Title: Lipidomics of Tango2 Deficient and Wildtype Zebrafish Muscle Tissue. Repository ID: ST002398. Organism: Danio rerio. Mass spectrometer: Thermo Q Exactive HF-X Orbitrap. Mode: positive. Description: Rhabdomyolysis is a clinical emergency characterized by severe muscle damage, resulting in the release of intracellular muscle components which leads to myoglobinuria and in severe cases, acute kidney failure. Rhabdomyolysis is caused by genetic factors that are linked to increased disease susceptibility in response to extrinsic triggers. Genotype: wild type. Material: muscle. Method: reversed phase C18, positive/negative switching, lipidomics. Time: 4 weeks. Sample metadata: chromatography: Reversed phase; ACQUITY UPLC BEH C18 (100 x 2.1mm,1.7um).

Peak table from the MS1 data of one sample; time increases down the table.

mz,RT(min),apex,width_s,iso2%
1732.059,8.01,1.5e7,8,63
1519.059,8.01,5.6e6,5,-
1737.022,8.01,4.4e6,9,-
874.537,8.03,3.8e7,8,-
665.433,8.03,1.1e7,8,-
890.508,8.03,1.0e7,12,-
820.547,8.05,2.6e7,9,-
647.423,8.05,2.5e7,8,-
1682.115,8.05,1.7e7,5,-
858.564,8.05,1.0e7,11,-
1538.022,8.05,9.6e6,7,51
1613.039,8.05,7.6e6,5,-
866.592,8.05,4.7e6,11,-
619.472,8.07,8.9e7,5,12
681.427,8.07,5.5e7,5,9
1639.996,8.07,2.1e7,7,50
854.624,8.07,2.1e7,7,21
786.544,8.07,1.2e7,8,-
594.449,8.07,1.1e7,7,-
625.364,8.07,1.0e7,5,-
856.515,8.07,9.2e6,16,-
774.564,8.07,8.4e6,20,-
800.576,8.07,5.7e6,16,-
702.508,8.10,1.8e7,8,-
810.566,8.10,7.9e6,12,-
1128.317,8.10,7.0e6,467,-
1131.316,8.12,5.2e6,392,-
764.523,8.14,8.5e7,9,-
816.553,8.14,6.5e7,8,21
898.597,8.14,4.4e7,7,21
844.586,8.14,3.3e7,7,-
784.545,8.14,1.5e7,19,-
368.353,8.14,1.2e7,7,-
449.802,8.14,6.8e6,7,-
849.587,8.14,5.0e6,9,-
311.294,8.14,4.4e6,5,-
1559.083,8.16,1.9e7,7,-
1542.053,8.16,6.9e6,5,-
1518.059,8.16,5.4e6,21,-
838.593,8.16,4.5e6,15,-
850.536,8.19,9.1e7,13,-
1680.100,8.19,3.0e7,8,-
1542.602,8.19,2.8e7,15,64
866.512,8.19,2.5e7,12,26
649.399,8.19,1.4e7,7,-
1592.071,8.19,1.3e7,9,-
1678.083,8.19,1.3e7,7,-
1628.069,8.19,6.8e6,5,-
791.460,8.19,5.4e6,15,-
1708.062,8.21,1.1e7,9,86
1669.103,8.21,8.7e6,5,-
207.263,8.21,4.9e6,7,-
595.473,8.23,2.0e7,9,-
1568.067,8.23,1.8e7,9,75
1564.052,8.23,9.1e6,9,77
1588.042,8.23,7.7e6,12,-
518.324,8.23,4.7e6,9,-
1546.996,8.23,4.6e6,5,-
1638.053,8.25,6.6e7,7,61
1580.070,8.25,4.5e7,9,86
647.502,8.25,3.9e7,8,11
1594.086,8.25,3.6e7,8,46
736.491,8.25,3.3e7,7,-
1619.993,8.25,2.2e7,5,-
1614.053,8.25,1.6e7,7,58
623.503,8.25,1.4e7,9,-
1690.016,8.25,1.1e7,7,78
218.835,8.25,8.6e6,5,-
907.529,8.25,7.9e6,7,-
924.557,8.25,6.2e6,9,-
429.373,8.27,2.0e7,9,-
832.489,8.27,9.8e6,8,-
1555.059,8.27,7.5e6,11,-
512.468,8.27,4.5e6,8,-
726.506,8.30,7.1e7,7,-
1230.537,8.30,6.1e7,9,41
736.528,8.30,5.1e7,7,14
812.580,8.30,4.7e7,9,14
768.547,8.30,3.7e7,8,-
597.488,8.30,2.7e7,8,-
671.560,8.30,1.7e7,7,-
695.446,8.30,1.3e7,11,-
774.543,8.30,7.4e6,7,-
852.606,8.30,6.0e6,8,-
774.503,8.30,5.7e6,7,-
445.368,8.30,5.5e6,12,-
1203.338,8.30,5.2e6,40,-
618.477,8.30,4.9e6,5,-
585.488,8.30,4.3e6,8,-
630.477,8.32,5.6e7,8,12
883.530,8.32,3.8e7,10,-
612.466,8.32,2.1e7,7,-
838.560,8.32,1.4e7,5,-
786.544,8.32,1.1e7,7,-
600.463,8.32,1.1e7,7,-
820.548,8.32,6.6e6,8,-
777.527,8.32,4.6e6,7,-
840.553,8.34,7.1e7,7,-
814.538,8.34,5.4e7,7,-
762.543,8.34,3.8e7,8,-
679.448,8.34,2.8e7,9,-
800.521,8.34,2.7e7,7,-
698.522,8.34,2.2e7,9,-
335.258,8.34,1.3e7,7,-
242.284,8.34,1.0e7,347,-
724.528,8.34,8.4e6,7,-
623.386,8.34,7.9e6,5,-
583.436,8.34,7.0e6,7,-
900.603,8.34,5.4e6,20,-
846.564,8.36,7.3e7,8,20
788.559,8.36,5.0e7,6,-
741.526,8.36,4.7e7,16,-
1630.088,8.36,2.2e7,6,-
1718.112,8.36,8.8e6,7,-
1506.054,8.36,7.2e6,12,-
661.528,8.36,6.3e6,8,-
841.478,8.36,4.9e6,8,-
1674.124,8.36,4.7e6,9,-
850.591,8.36,4.3e6,8,-
916.526,8.38,2.7e7,9,30
1644.101,8.38,2.3e7,10,-
1773.168,8.38,1.2e7,7,-
1744.142,8.38,1.1e7,5,89
1730.116,8.38,8.2e6,7,-
1688.068,8.38,8.1e6,6,-
1519.058,8.38,4.4e6,10,-
900.552,8.40,6.9e7,9,21
1618.087,8.40,2.8e7,8,-
884.579,8.40,1.8e7,9,-
218.839,8.40,1.6e7,14,-
1724.133,8.40,1.2e7,5,-
1668.115,8.40,1.2e7,5,-
1778.118,8.40,9.0e6,5,-
1768.623,8.40,7.5e6,5,-
219.767,8.40,4.8e6,5,-
740.522,8.43,9.3e7,22,-
742.530,8.43,1.1e7,22,-
661.438,8.43,6.4e6,8,-
1664.069,8.45,6.7e7,5,55
1694.121,8.45,1.6e7,9,58
673.518,8.45,1.3e7,9,-
1632.102,8.47,8.2e7,9,-
1682.118,8.47,7.8e7,13,77
1572.004,8.47,6.6e7,5,59
1640.069,8.47,4.4e7,5,65
876.551,8.47,3.3e7,7,-
850.574,8.47,2.8e7,7,-
1670.121,8.47,1.4e7,9,66
808.488,8.47,1.2e7,7,-
1482.054,8.47,1.1e7,7,42
892.524,8.47,9.6e6,7,-
1494.055,8.47,4.4e6,10,-
798.562,8.47,4.3e6,22,-
1620.102,8.49,2.7e7,13,50
1532.070,8.49,2.5e7,16,-
1540.038,8.49,2.3e7,5,53
1669.021,8.49,1.1e7,6,-
621.487,8.49,1.1e7,9,-
1648.118,8.49,4.6e6,10,-
1508.070,8.51,5.8e7,6,47
1590.054,8.51,4.1e7,13,-
776.520,8.51,1.9e7,9,-
762.506,8.51,1.8e7,6,-
712.528,8.51,1.2e7,9,-
832.512,8.51,5.8e6,14,-
826.536,8.53,6.0e7,6,-
1582.086,8.53,4.9e7,10,-
880.513,8.53,3.3e7,9,-
1586.109,8.53,2.2e7,6,-
842.510,8.53,1.9e7,6,-
1615.115,8.53,1.0e7,5,-
744.495,8.53,6.0e6,5,-
822.564,8.56,7.4e7,10,18
647.423,8.56,5.5e7,8,11
810.563,8.56,3.6e7,8,-
738.544,8.56,1.3e7,12,-
767.460,8.56,5.4e6,5,-
1131.316,8.56,5.1e6,59,-
1599.112,8.56,4.6e6,5,-
635.505,8.56,4.5e6,6,-
857.517,8.58,1.7e7,8,-
798.508,8.58,1.7e7,7,-
874.542,8.58,1.3e7,7,-
1129.318,8.58,8.8e6,426,-
1640.069,8.60,5.6e7,8,68
824.523,8.60,3.4e7,8,-
908.545,8.60,3.4e7,10,-
691.539,8.60,3.3e7,5,-
1622.017,8.60,2.8e7,7,60
1693.028,8.60,1.9e7,5,97
683.505,8.60,1.3e7,7,-
850.599,8.60,1.3e7,7,-
736.490,8.60,1.2e7,9,-
723.534,8.60,1.2e7,18,-
366.373,8.60,1.2e7,7,-
634.480,8.60,7.3e6,7,-
1665.077,8.60,6.7e6,6,-
1057.299,8.60,5.8e6,10,-
1717.029,8.60,5.4e6,5,-
665.598,8.60,5.3e6,14,-
